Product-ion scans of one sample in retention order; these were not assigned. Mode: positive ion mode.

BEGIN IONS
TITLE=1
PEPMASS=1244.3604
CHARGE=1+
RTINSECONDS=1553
373.232 2
912.796 6
1008.857 14
1035.088 20
1045.653 3
1058.638 4
1104.730 8
1107.003 2
1113.903 11
1144.257 10
1159.221 13
1161.329 8
1167.638 21
1185.005 28
1196.899 13
1198.978 3
1203.617 6
1208.748 5
1227.002 100
1228.066 71
END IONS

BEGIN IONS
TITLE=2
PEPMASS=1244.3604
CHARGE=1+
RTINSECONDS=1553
599.494 4
602.135 8
681.674 11
723.780 3
755.915 4
798.613 5
815.850 14
867.862 5
938.864 6
947.785 8
960.377 6
969.867 9
998.146 22
1059.764 8
1108.559 7
1111.679 3
1161.319 6
1184.635 4
1188.904 4
1199.079 7
1206.020 4
1206.709 12
1208.123 7
1209.205 11
1210.256 7
1212.684 4
1226.046 100
1226.824 49
END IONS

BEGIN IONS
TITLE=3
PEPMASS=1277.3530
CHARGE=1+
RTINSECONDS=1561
147.065 23
149.045 85
167.055 9
207.032 21
221.085 100
222.085 15
225.043 67
226.043 12
239.095 27
266.999 26
281.052 83
282.051 21
285.010 35
286.008 11
299.062 64
300.061 20
324.986 9
326.968 17
341.018 62
342.019 24
344.976 17
355.071 67
356.071 28
359.030 48
360.030 16
400.986 23
401.988 9
415.035 18
END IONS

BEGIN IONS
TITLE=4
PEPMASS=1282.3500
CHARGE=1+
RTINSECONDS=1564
90.887 49
126.061 48
142.915 59
144.076 58
149.045 78
221.085 66
222.087 72
225.043 77
225.070 51
227.039 63
240.926 45
281.053 100
283.047 73
301.061 62
334.157 54
503.940 50
631.446 49
768.140 55
967.105 52
1200.003 52
END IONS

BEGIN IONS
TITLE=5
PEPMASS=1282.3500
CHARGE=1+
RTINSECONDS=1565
281.092 38
282.051 18
283.073 39
326.957 19
328.055 23
341.025 21
342.075 15
343.145 46
344.983 15
355.183 61
356.136 53
357.149 100
358.198 77
359.201 27
371.227 17
429.163 63
430.222 75
431.199 96
432.155 36
433.070 43
434.154 25
503.296 19
504.154 28
505.062 58
506.081 22
507.189 14
579.128 33
1194.322 17
END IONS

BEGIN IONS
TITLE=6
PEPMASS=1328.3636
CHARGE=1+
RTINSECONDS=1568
383.456 7
615.690 19
879.720 6
939.253 18
977.775 45
1017.960 6
1068.313 27
1095.088 12
1097.472 11
1111.028 26
1134.038 31
1168.784 11
1169.766 33
1190.871 21
1199.361 11
1227.775 18
1258.270 4
1269.171 4
1269.784 5
1272.183 7
1281.131 8
1283.009 14
1296.303 9
1311.126 14
1311.989 100
END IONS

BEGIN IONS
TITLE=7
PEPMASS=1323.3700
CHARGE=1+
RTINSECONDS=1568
518.424 16
716.617 43
767.971 38
893.405 30
961.469 34
982.902 51
1027.776 17
1044.286 17
1072.877 28
1077.077 23
1101.286 18
1107.978 17
1151.289 39
1181.126 21
1222.223 27
1240.837 92
1263.133 15
1263.854 77
1267.734 52
1274.251 44
1276.500 26
1277.463 34
1282.113 33
1287.957 70
1292.839 24
1295.634 22
1301.136 100
1305.365 89
END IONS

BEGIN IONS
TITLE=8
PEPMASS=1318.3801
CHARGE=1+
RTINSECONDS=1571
673.738 8
739.652 30
798.700 15
806.638 9
865.875 13
935.442 5
974.936 33
1059.038 12
1176.498 66
1188.008 3
1246.396 12
1258.126 20
1259.004 20
1262.341 17
1275.840 35
1283.034 27
1287.283 9
1301.369 100
1302.043 14
1310.592 30
END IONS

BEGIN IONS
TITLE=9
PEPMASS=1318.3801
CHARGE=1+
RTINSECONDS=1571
707.515 13
719.178 7
745.788 88
869.615 9
893.783 24
916.378 46
960.627 18
983.592 17
1079.089 43
1090.004 15
1164.327 28
1186.871 63
1200.686 29
1203.515 13
1254.019 35
1258.117 18
1264.183 8
1269.973 34
1274.679 16
1299.911 100
1302.589 44
END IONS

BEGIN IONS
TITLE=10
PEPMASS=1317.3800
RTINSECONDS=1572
710.888 20
880.420 8
928.875 6
939.759 12
990.686 10
994.471 7
1064.348 7
1087.431 9
1110.592 15
1134.958 7
1149.875 9
1153.534 28
1183.506 9
1184.901 21
1203.053 8
1205.246 9
1207.341 14
1214.233 6
1233.201 14
1247.283 8
1257.005 8
1258.312 10
1274.358 13
1298.084 13
1298.988 100
1299.895 25
1301.853 20
1309.003 12
END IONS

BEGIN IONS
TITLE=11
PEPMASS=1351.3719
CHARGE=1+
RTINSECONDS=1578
147.066 21
149.045 87
167.055 14
207.033 24
209.011 12
221.084 96
222.085 16
225.043 83
226.044 12
239.095 28
266.999 35
281.051 100
282.052 19
285.010 53
299.062 62
300.064 10
324.986 8
326.968 9
341.018 71
342.018 19
344.976 17
355.070 68
356.072 29
359.029 53
360.028 13
400.985 25
415.036 31
416.044 14
END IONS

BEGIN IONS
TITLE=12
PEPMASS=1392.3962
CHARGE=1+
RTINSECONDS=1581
369.116 27
621.556 61
1323.110 100
1333.412 28
1350.729 54
1374.031 42
1375.137 95
1378.018 41
END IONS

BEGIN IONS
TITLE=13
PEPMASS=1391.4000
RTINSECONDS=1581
742.358 18
853.630 66
1030.882 94
1040.144 91
1056.626 28
1165.864 12
1210.981 10
1224.141 28
1240.944 25
1259.287 46
1276.893 46
1296.045 74
1318.637 25
1322.802 100
1325.235 31
1326.032 27
1331.142 54
1343.793 43
1361.623 12
1373.687 100
1376.415 24
1388.850 14
END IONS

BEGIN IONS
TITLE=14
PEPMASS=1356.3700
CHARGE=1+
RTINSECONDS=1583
280.992 14
325.028 16
325.906 18
326.839 44
327.929 16
328.911 19
340.899 32
342.025 32
342.988 46
343.905 19
344.961 10
355.065 55
355.951 60
357.075 100
357.974 42
358.984 27
359.981 10
428.974 76
430.122 38
430.989 75
431.930 63
433.025 41
433.984 10
502.970 11
504.927 45
506.096 28
507.018 11
1322.797 16
END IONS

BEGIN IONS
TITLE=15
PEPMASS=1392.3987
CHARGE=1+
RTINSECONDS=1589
949.590 3
1044.520 20
1135.781 13
1184.902 6
1187.223 6
1193.151 6
1217.547 5
1219.382 13
1261.730 6
1298.913 3
1317.040 7
1343.840 4
1352.015 3
1356.376 3
1363.058 3
1364.902 3
1374.928 100
1376.110 20
END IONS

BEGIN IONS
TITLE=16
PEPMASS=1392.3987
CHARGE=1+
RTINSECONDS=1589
474.231 7
715.329 17
805.693 9
806.603 27
828.839 14
925.794 45
973.785 16
977.860 38
1060.365 25
1095.784 19
1129.967 21
1135.022 19
1191.985 10
1216.289 23
1244.912 14
1260.875 71
1296.980 23
1302.125 12
1326.879 17
1328.754 8
1332.026 75
1333.988 26
1346.337 15
1357.983 13
1373.838 100
1374.486 33
1382.991 52
1389.811 20
END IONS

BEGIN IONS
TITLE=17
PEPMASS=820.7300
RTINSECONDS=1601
519.421 9
520.401 25
521.388 48
522.404 67
523.381 67
524.414 11
525.391 12
545.383 12
546.411 35
547.404 49
548.448 28
549.401 37
550.388 11
551.446 9
573.368 7
574.427 32
575.421 48
576.451 19
577.440 24
578.418 2
579.478 2
601.448 4
602.484 18
603.468 31
604.511 3
605.469 4
785.594 23
803.599 100
END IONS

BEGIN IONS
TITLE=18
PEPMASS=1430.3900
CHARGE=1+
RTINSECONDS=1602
327.032 20
329.164 13
341.167 48
342.032 24
343.138 38
344.109 21
344.872 22
355.168 45
355.969 24
357.068 100
359.142 25
360.016 15
415.166 13
417.846 16
429.276 36
430.212 40
431.173 84
432.109 21
433.010 35
502.934 24
504.124 18
505.167 39
506.024 25
506.997 12
1172.163 34
1373.051 31
1397.207 24
1412.628 19
END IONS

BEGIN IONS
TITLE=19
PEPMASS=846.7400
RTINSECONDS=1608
243.155 1
244.212 1
261.161 2
262.147 1
545.425 2
546.423 9
547.421 15
548.431 19
549.443 31
550.436 36
551.443 37
571.404 4
572.415 14
573.419 23
574.422 16
575.433 19
576.454 7
577.438 6
599.561 3
600.478 14
601.466 19
602.495 4
603.447 7
605.549 1
810.743 1
811.671 19
829.019 11
829.685 100
END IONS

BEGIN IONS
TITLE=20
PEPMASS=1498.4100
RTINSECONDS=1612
325.051 45
326.806 2
340.959 35
354.975 81
369.192 1
403.116 3
415.082 26
428.026 7
429.071 100
503.134 67
576.370 4
577.160 9
852.979 3
1184.797 7
1242.787 16
1436.470 37
1441.718 17
1449.210 14
1450.016 12
1450.841 5
1463.575 5
1464.333 18
1481.051 36
END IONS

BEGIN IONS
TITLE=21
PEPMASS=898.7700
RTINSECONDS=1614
339.270 1
575.490 1
576.488 2
577.548 1
597.435 4
598.482 15
599.486 21
600.491 19
601.497 25
602.515 18
603.488 19
604.523 2
605.581 1
624.548 2
625.554 2
627.461 1
862.699 1
863.684 10
880.860 15
881.718 100
END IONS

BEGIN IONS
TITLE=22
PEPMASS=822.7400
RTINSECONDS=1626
264.200 1
314.234 1
519.285 1
521.392 23
522.398 68
523.404 79
524.399 52
525.373 48
547.399 23
548.396 69
549.406 100
550.418 53
551.400 65
575.456 14
576.419 50
577.449 69
578.450 12
579.431 21
603.490 2
604.475 10
605.430 13
787.679 3
804.949 3
805.630 33
END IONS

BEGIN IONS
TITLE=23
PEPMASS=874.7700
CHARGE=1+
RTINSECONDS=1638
261.111 1
550.497 1
573.351 4
574.439 13
575.415 21
576.440 32
577.431 36
578.443 12
579.466 14
599.440 8
600.471 29
601.435 34
602.433 6
603.428 7
839.634 11
856.918 9
857.641 100
END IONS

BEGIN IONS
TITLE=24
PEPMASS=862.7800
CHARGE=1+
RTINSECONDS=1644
93.070 11
95.085 41
96.088 11
97.101 12
107.085 11
109.101 24
121.101 24
123.117 16
135.117 22
137.132 9
263.237 11
264.240 10
561.487 16
562.491 56
563.497 82
564.507 100
565.510 86
575.502 17
576.507 45
577.511 39
587.505 11
588.509 42
589.510 46
590.522 15
591.529 10
601.521 9
602.523 44
603.527 63
END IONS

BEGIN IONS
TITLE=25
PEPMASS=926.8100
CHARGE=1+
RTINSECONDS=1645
313.233 2
314.282 2
315.362 2
575.531 8
576.492 16
577.498 16
578.482 11
579.493 7
599.493 2
601.499 4
602.517 7
603.548 8
604.523 6
605.527 5
625.522 5
626.507 15
627.516 16
628.544 10
629.525 9
645.465 2
651.512 7
652.578 21
653.586 20
655.616 2
890.803 2
891.830 7
908.759 35
909.740 100
END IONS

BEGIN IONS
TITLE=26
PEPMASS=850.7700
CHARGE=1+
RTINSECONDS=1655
549.517 32
550.508 94
551.485 100
552.508 4
553.502 4
575.527 17
576.537 60
577.522 83
578.519 42
579.521 56
603.532 4
604.579 16
605.562 19
815.767 2
832.944 3
833.763 30
END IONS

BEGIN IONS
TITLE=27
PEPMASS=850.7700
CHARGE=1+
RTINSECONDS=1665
313.201 2
314.196 2
548.468 2
549.401 9
550.438 26
551.433 47
552.434 66
553.410 67
575.474 21
576.447 84
577.424 100
578.445 19
579.438 23
603.504 1
604.459 3
605.446 5
815.622 3
832.498 1
833.626 15
END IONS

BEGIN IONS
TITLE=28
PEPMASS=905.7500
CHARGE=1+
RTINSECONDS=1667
577.542 2
597.493 4
599.415 19
600.468 2
601.515 10
602.508 3
603.481 11
604.480 4
605.527 4
606.564 3
607.571 2
621.437 29
622.454 3
623.470 100
624.448 9
625.444 74
626.463 5
627.464 8
649.465 26
650.478 2
887.783 5
888.773 3
END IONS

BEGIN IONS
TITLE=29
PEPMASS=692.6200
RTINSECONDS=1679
147.008 1
161.002 4
176.092 2
189.173 1
233.136 2
243.201 4
245.239 2
272.275 1
274.316 4
313.301 4
362.982 5
369.395 59
370.296 100
371.401 67
372.775 3
421.180 1
533.454 1
535.603 2
562.149 2
578.248 2
590.456 2
633.241 7
638.429 2
658.122 1
664.510 1
674.786 20
675.599 35
676.338 1
END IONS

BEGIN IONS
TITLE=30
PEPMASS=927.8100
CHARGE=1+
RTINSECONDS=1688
203.127 2
269.193 4
270.174 2
287.153 10
288.194 5
339.216 3
341.285 5
342.337 2
577.539 2
578.554 2
579.474 21
580.484 31
603.455 3
604.540 7
605.506 62
606.491 100
607.360 3
608.597 2
625.435 15
626.462 23
627.486 13
628.492 23
653.526 3
654.495 5
892.706 4
909.922 11
910.705 67
911.399 2
END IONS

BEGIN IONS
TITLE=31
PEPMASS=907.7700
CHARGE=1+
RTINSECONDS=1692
597.591 2
599.516 4
601.533 5
602.522 1
603.527 13
604.560 3
605.565 8
606.552 4
607.560 4
608.568 2
609.592 1
623.530 47
624.532 4
625.522 100
626.508 10
627.521 32
628.593 3
651.521 8
889.779 2
907.780 58
END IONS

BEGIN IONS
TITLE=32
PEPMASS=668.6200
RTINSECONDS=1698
287.153 2
369.239 43
370.258 100
371.310 89
650.659 2
651.582 10
END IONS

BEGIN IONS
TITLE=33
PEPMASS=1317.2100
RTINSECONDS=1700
599.900 5
799.119 11
920.853 2
984.544 3
1028.878 9
1129.449 2
1185.012 5
1185.920 6
1192.209 7
1224.889 3
1226.094 2
1226.978 4
1256.617 7
1258.007 2
1267.906 19
1271.952 5
1281.315 9
1282.113 11
1298.075 6
1299.097 100
1300.028 23
1301.822 14
END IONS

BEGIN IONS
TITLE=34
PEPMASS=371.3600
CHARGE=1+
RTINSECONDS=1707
135.008 35
135.996 42
146.973 37
148.025 40
150.084 31
161.115 29
162.030 47
163.031 31
176.068 43
190.091 43
204.103 38
205.120 31
216.187 40
218.128 29
230.123 32
234.132 57
235.160 40
243.155 33
244.137 100
245.177 68
258.166 41
259.234 55
260.189 60
261.167 35
274.151 42
275.253 35
288.199 53
289.233 51
END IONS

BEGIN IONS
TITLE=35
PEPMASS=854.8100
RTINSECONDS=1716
551.482 19
552.494 59
553.485 57
579.579 26
580.574 94
581.513 100
609.537 2
END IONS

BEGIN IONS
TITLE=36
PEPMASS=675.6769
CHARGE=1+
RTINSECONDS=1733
305.241 76
306.222 100
307.286 42
349.125 1
369.374 13
370.403 3
371.437 3
411.257 2
529.484 1
545.371 1
587.498 1
615.125 1
629.624 1
639.643 2
656.766 1
657.643 10
658.603 3
END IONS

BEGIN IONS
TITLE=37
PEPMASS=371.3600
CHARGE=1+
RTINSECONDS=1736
135.131 34
147.075 36
148.040 27
149.071 40
161.105 41
162.066 39
175.116 26
176.131 27
189.112 31
190.116 39
203.145 34
204.164 43
205.247 25
215.169 27
216.152 48
230.179 34
234.212 38
243.218 46
244.194 100
245.181 39
258.201 70
259.214 54
260.242 81
261.322 26
274.240 53
288.257 58
289.268 29
314.348 26
END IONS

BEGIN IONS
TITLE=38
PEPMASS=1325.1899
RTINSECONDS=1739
673.659 25
674.631 100
831.481 8
882.898 3
926.925 17
1021.197 18
1048.905 28
1071.553 6
1123.722 17
1134.306 9
1163.140 16
1199.385 22
1206.138 22
1234.802 65
1251.315 10
1265.185 9
1267.963 16
1269.935 20
1280.066 16
1281.268 9
1293.315 18
1295.035 68
1305.051 13
1308.008 12
END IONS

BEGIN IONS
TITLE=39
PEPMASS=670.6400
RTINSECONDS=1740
234.120 4
256.177 2
299.281 2
301.269 3
302.084 2
303.246 100
344.312 2
345.178 3
353.686 2
369.416 10
370.299 23
371.398 27
383.097 2
397.435 2
415.136 4
439.229 2
455.208 3
467.342 4
471.482 2
484.356 3
555.342 9
559.623 3
609.254 4
614.423 4
624.414 13
634.340 3
652.480 12
653.552 10
END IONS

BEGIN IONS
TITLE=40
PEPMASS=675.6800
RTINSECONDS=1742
109.102 3
135.117 3
147.117 3
150.136 3
161.133 5
204.184 2
206.796 2
217.780 2
242.154 2
305.245 83
306.249 100
307.252 36
347.276 2
353.691 2
354.346 2
369.353 10
370.354 25
371.358 11
426.761 2
544.912 3
555.483 3
572.922 2
END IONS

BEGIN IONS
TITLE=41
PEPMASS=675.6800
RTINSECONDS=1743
305.133 79
306.148 100
307.165 43
308.112 1
349.177 1
369.359 3
370.375 3
371.305 5
587.334 2
615.505 4
617.430 1
629.458 2
657.498 5
658.349 1
END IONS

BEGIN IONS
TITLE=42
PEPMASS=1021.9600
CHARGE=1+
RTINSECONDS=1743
369.318 100
370.314 97
371.373 40
649.680 14
650.595 27
651.672 41
652.655 59
653.582 56
664.797 15
665.689 12
690.658 13
691.670 17
697.640 12
698.684 16
699.730 14
704.697 13
705.601 12
718.735 11
719.839 14
725.778 16
732.633 28
733.697 37
738.747 49
739.759 63
744.859 19
745.796 19
813.818 12
963.873 13
END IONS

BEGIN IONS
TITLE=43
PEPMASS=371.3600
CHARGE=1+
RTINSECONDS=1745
135.062 45
136.041 48
147.062 36
149.060 34
161.100 38
162.090 57
163.114 35
175.105 32
176.123 33
189.160 30
190.150 49
203.160 30
204.183 45
205.126 31
216.179 40
220.173 31
230.206 42
234.245 56
243.126 38
244.215 100
245.255 53
258.256 54
259.234 63
260.263 59
261.237 43
274.286 42
288.254 65
289.349 62
END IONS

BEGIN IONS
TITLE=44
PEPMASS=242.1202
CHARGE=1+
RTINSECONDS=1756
98.081 2
99.016 1
113.085 4
121.137 1
130.999 3
132.989 2
138.024 2
153.166 2
154.916 1
164.097 1
168.001 2
169.098 10
181.201 6
181.981 100
183.129 11
184.017 8
185.131 2
198.251 1
199.967 10
200.881 1
205.795 6
207.171 5
213.128 1
214.002 3
215.044 3
224.221 15
225.238 11
END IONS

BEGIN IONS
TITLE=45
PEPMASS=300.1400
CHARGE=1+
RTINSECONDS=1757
97.115 4
98.072 6
114.117 9
137.173 23
140.086 4
142.184 14
183.153 8
184.813 9
193.099 10
201.088 7
215.198 13
238.172 25
240.069 45
242.209 8
254.245 28
258.216 9
267.257 7
283.200 100
END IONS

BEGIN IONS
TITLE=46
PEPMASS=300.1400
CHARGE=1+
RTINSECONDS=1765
82.092 9
114.116 22
128.032 28
136.094 15
164.182 6
170.099 19
181.777 15
211.176 14
212.176 3
214.167 11
225.023 23
230.212 34
235.772 14
240.164 37
258.021 32
259.130 9
268.134 16
272.222 4
282.169 71
283.235 100
END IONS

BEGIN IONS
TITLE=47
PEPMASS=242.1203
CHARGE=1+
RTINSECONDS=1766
112.107 2
121.121 1
125.109 1
128.163 1
138.956 1
140.030 1
168.175 2
169.132 5
181.928 100
183.105 10
184.089 3
195.064 1
199.081 1
199.943 4
206.068 2
207.130 2
210.242 2
214.978 1
223.028 4
224.136 22
225.246 7
END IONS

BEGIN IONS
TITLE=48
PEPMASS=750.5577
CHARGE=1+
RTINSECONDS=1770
321.102 18
338.192 17
369.335 12
381.306 26
382.116 11
446.339 14
460.370 12
525.520 23
564.925 26
576.389 15
607.559 12
615.051 14
626.559 25
650.305 13
663.437 28
665.408 13
674.024 13
689.454 22
690.348 38
691.637 24
692.374 54
704.338 11
706.509 15
714.397 35
715.584 25
732.249 100
733.185 26
740.752 14
END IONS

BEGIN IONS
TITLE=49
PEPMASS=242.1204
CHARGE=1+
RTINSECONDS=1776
98.054 4
100.937 1
110.038 2
141.080 1
142.109 3
143.106 1
144.086 1
151.151 1
154.127 2
169.207 8
172.110 3
178.113 2
181.991 100
182.964 14
200.058 10
201.187 2
206.154 3
207.193 4
214.173 1
224.153 18
225.154 12
END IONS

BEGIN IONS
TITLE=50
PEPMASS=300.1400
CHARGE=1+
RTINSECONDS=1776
98.117 4
114.138 17
126.990 6
171.043 29
179.057 9
183.913 5
186.055 12
210.880 2
239.889 44
241.972 8
244.219 9
251.119 10
254.255 31
269.066 12
272.086 13
276.956 8
282.354 100
283.303 29
END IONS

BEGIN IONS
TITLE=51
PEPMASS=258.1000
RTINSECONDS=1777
109.113 4
110.141 3
120.849 3
133.099 4
140.109 4
153.153 4
163.132 11
173.155 12
175.110 8
182.166 3
194.110 5
196.169 4
197.251 5
199.053 20
201.232 15
212.117 8
213.143 6
216.115 9
217.207 8
218.014 4
222.145 10
223.164 8
224.218 3
225.139 6
228.274 3
230.292 7
240.187 39
241.119 100
END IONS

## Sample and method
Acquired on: LTQ Velos ETD
Sample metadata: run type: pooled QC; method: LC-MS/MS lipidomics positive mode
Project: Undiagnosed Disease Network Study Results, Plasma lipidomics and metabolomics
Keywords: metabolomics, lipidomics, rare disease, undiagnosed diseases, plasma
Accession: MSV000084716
